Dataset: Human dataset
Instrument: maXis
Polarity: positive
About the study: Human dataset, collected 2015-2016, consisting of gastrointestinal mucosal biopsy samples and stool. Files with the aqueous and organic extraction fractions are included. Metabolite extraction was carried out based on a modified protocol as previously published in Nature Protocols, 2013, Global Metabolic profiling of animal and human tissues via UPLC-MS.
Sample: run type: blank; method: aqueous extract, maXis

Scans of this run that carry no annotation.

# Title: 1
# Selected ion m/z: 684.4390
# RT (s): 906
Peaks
133.078	111
148.033	129
165.088	174
177.105	228
184.880	117
205.073	114
215.195	149
234.131	110
265.166	186
272.180	132
548.992	121
596.170	110
600.016	113
681.522	118
682.089	216
682.441	231
682.758	243
684.437	999
END

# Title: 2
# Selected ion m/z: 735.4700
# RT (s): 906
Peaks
95.081	72
164.966	66
177.103	66
260.072	73
265.148	68
265.190	65
301.202	64
316.855	70
345.213	80
587.307	65
624.886	65
650.677	70
679.427	65
731.787	112
732.117	160
732.440	70
733.473	99
735.472	999
END

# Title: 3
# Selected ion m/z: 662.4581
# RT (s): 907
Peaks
102.065	139
117.097	94
133.088	95
156.069	97
199.098	87
199.205	178
250.177	100
266.159	94
281.853	92
311.200	95
324.785	87
336.725	101
409.262	104
557.373	93
607.387	121
622.034	130
659.497	98
662.458	999
END

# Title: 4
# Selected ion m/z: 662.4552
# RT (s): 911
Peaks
117.087	182
133.082	159
147.105	133
157.149	127
177.108	271
232.145	129
277.186	157
359.196	138
480.322	156
526.187	140
576.040	127
622.034	164
637.430	138
658.786	164
659.112	263
659.447	249
659.758	138
662.453	999
END

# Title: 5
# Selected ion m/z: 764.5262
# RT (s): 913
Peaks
118.101	130
141.097	125
141.162	178
187.114	128
191.006	127
199.124	122
219.157	178
229.214	320
276.145	123
287.200	145
300.230	127
382.781	133
445.274	203
502.031	125
613.184	130
649.491	140
679.449	143
764.530	999
END

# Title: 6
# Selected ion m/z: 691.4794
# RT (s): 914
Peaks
103.072	87
114.996	85
117.094	104
133.086	86
175.097	99
177.111	111
199.093	116
203.972	86
211.096	87
243.145	104
329.747	115
451.108	95
475.321	112
527.994	90
644.773	104
675.602	90
688.756	90
691.479	999
END

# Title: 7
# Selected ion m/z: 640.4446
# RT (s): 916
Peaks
107.978	184
141.163	330
142.166	172
165.099	179
170.997	184
199.210	160
275.874	175
331.209	227
342.307	196
395.308	160
460.781	165
461.272	170
498.270	170
504.291	167
571.056	175
595.715	177
605.921	167
640.443	999
END

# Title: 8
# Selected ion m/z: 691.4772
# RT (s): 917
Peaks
117.095	156
144.076	142
158.966	138
170.992	138
177.115	299
216.137	164
217.178	146
297.135	140
325.222	142
330.939	131
335.151	140
345.239	202
360.250	138
523.832	164
531.320	152
688.511	168
689.523	156
691.470	999
END

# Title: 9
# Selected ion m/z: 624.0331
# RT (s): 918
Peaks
331.954	21
393.970	44
413.975	26
415.973	29
455.987	28
475.993	47
477.989	63
540.005	145
541.005	22
558.015	42
622.029	999
624.033	32
END

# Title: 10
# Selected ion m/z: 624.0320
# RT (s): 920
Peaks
331.953	23
393.971	49
413.975	28
415.971	21
455.985	38
475.993	35
477.988	51
540.005	127
558.014	48
622.029	999
624.032	23
END

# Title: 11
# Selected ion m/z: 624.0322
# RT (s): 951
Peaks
393.970	31
413.975	22
415.971	21
455.985	30
475.992	27
477.987	43
540.005	125
558.014	44
622.029	999
624.032	20
END

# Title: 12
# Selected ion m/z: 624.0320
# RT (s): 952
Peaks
393.969	34
415.971	25
455.986	25
475.992	28
477.988	46
540.004	116
558.015	37
622.029	999
624.032	23
END
